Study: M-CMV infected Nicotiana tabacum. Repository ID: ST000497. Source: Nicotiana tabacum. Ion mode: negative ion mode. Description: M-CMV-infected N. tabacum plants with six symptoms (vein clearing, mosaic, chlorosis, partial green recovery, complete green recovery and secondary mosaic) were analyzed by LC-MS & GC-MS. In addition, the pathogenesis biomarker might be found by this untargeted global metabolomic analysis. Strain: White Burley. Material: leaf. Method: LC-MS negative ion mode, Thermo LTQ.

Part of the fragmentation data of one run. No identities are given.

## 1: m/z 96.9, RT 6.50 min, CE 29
BEGIN PEAKS
52.6|0.03
96.6|1.00
END PEAKS

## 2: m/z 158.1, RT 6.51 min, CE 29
BEGIN PEAKS
111.0|0.01
112.0|0.01
112.9|0.02
128.9|0.01
138.9|0.02
158.0|1.00
END PEAKS

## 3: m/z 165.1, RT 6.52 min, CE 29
BEGIN PEAKS
60.8|0.14
70.8|0.07
73.9|0.25
74.8|0.14
75.9|0.11
83.8|0.08
92.0|0.08
92.9|0.50
99.8|0.16
100.9|0.43
101.9|0.88
102.8|0.24
117.9|0.07
118.9|0.09
119.9|0.15
120.8|0.61
121.9|0.08
131.8|0.17
132.9|0.63
133.9|0.28
135.2|0.21
136.0|0.31
137.0|1.00
146.0|0.14
147.0|0.23
148.9|0.67
149.9|0.08
164.9|0.42
END PEAKS

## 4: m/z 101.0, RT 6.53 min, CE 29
BEGIN PEAKS
72.9|0.01
81.8|0.01
100.8|1.00
END PEAKS

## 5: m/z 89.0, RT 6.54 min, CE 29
BEGIN PEAKS
70.9|0.01
74.9|0.01
88.8|1.00
END PEAKS

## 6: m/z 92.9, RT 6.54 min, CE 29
BEGIN PEAKS
62.0|0.01
72.9|0.02
73.9|0.01
90.0|0.01
91.0|0.01
92.8|1.00
END PEAKS

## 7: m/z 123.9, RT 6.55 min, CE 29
BEGIN PEAKS
59.6|0.04
61.7|1.00
77.4|0.02
79.0|0.09
79.6|0.81
90.8|0.02
91.9|0.09
93.0|0.06
93.7|0.02
94.9|0.01
103.8|0.12
104.9|0.44
105.8|0.07
123.9|0.33
END PEAKS

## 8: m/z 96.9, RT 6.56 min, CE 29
BEGIN PEAKS
52.7|0.03
96.6|1.00
END PEAKS

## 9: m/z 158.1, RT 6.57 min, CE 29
BEGIN PEAKS
111.0|0.01
112.1|0.02
112.9|0.02
128.9|0.01
138.9|0.02
140.0|0.01
141.0|0.01
158.0|1.00
END PEAKS

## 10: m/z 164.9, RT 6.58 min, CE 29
BEGIN PEAKS
60.8|0.08
73.8|0.23
74.8|0.13
75.8|0.11
86.9|0.17
91.8|0.09
92.8|0.26
99.9|0.15
100.9|0.23
101.9|0.63
102.9|0.23
103.9|0.08
118.0|0.11
119.0|0.09
120.0|0.17
120.9|0.46
121.9|0.14
132.1|0.12
132.9|0.52
134.0|0.09
135.0|0.12
135.9|0.19
137.0|1.00
146.1|0.08
146.9|0.20
149.0|0.57
149.9|0.08
164.9|0.38
END PEAKS

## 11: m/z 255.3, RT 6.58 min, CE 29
BEGIN PEAKS
155.1|0.03
184.4|0.02
185.0|0.02
192.9|0.07
205.8|0.03
209.2|0.04
209.8|0.03
211.0|0.15
212.1|0.11
213.2|0.02
219.2|0.05
220.4|0.04
222.9|0.04
224.8|0.05
226.2|0.05
226.9|0.04
228.4|0.09
234.1|0.06
236.8|0.30
237.5|0.04
239.1|0.03
241.0|0.12
241.8|0.24
242.7|0.03
246.0|0.04
246.9|0.11
251.1|0.04
255.4|1.00
END PEAKS

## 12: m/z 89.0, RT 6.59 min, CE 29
BEGIN PEAKS
70.9|0.01
88.7|1.00
END PEAKS

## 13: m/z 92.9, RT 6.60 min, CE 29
BEGIN PEAKS
60.7|0.01
73.0|0.01
74.0|0.01
92.8|1.00
END PEAKS

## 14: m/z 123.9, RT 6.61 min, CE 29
BEGIN PEAKS
61.7|1.00
79.1|0.25
79.8|0.77
90.8|0.02
91.9|0.06
92.9|0.05
93.9|0.01
94.8|0.01
104.0|0.09
104.7|0.26
105.8|0.06
123.8|0.58
END PEAKS

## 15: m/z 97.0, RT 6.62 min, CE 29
BEGIN PEAKS
52.8|0.03
96.7|1.00
END PEAKS

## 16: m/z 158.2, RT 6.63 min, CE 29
BEGIN PEAKS
96.9|0.01
111.0|0.01
111.8|0.01
112.9|0.02
114.0|0.01
115.1|0.01
138.9|0.02
158.0|1.00
END PEAKS

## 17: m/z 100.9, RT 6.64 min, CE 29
BEGIN PEAKS
59.0|0.01
72.9|0.01
74.1|0.01
81.8|0.02
100.8|1.00
END PEAKS

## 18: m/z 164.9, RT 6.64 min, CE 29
BEGIN PEAKS
59.7|0.08
60.7|0.11
70.8|0.10
73.8|0.23
74.9|0.23
75.8|0.08
83.7|0.06
86.7|0.10
91.8|0.06
92.8|0.27
99.8|0.10
100.8|0.24
101.9|0.62
102.9|0.28
114.9|0.13
118.9|0.07
119.7|0.16
120.9|0.50
121.8|0.06
131.9|0.13
132.8|0.70
133.9|0.11
135.9|0.37
136.8|1.00
146.0|0.11
146.9|0.25
148.9|0.70
165.0|0.40
END PEAKS

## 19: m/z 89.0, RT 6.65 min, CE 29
BEGIN PEAKS
88.0|0.10
88.7|1.00
END PEAKS

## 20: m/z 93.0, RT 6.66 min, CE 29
BEGIN PEAKS
72.9|0.01
92.7|1.00
END PEAKS

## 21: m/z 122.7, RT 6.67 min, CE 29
BEGIN PEAKS
58.9|0.03
75.9|0.02
77.7|0.10
89.9|0.01
93.8|0.04
94.9|0.01
103.8|0.10
104.7|0.06
122.8|1.00
END PEAKS

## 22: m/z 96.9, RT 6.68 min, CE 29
BEGIN PEAKS
52.6|0.03
78.9|0.01
96.7|1.00
END PEAKS

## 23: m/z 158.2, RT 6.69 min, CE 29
BEGIN PEAKS
111.8|0.01
112.9|0.02
128.9|0.01
139.0|0.02
158.1|1.00
END PEAKS

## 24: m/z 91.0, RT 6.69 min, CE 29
BEGIN PEAKS
59.9|0.01
90.8|1.00
END PEAKS

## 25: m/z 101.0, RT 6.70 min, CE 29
BEGIN PEAKS
81.9|0.01
100.9|1.00
END PEAKS

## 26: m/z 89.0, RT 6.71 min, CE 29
BEGIN PEAKS
74.9|0.01
75.9|0.01
88.8|1.00
END PEAKS

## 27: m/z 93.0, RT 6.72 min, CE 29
BEGIN PEAKS
78.0|0.01
92.7|1.00
END PEAKS

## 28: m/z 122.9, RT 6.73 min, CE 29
BEGIN PEAKS
59.7|0.04
77.8|0.08
78.9|0.01
80.8|0.03
90.8|0.05
91.7|0.02
93.9|0.02
95.0|0.01
103.9|0.09
104.8|0.04
119.9|0.01
122.8|1.00
END PEAKS

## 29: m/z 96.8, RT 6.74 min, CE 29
BEGIN PEAKS
52.7|0.02
61.0|0.01
96.8|1.00
END PEAKS

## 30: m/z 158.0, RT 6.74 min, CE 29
BEGIN PEAKS
112.1|0.01
113.0|0.02
139.0|0.01
158.0|1.00
END PEAKS
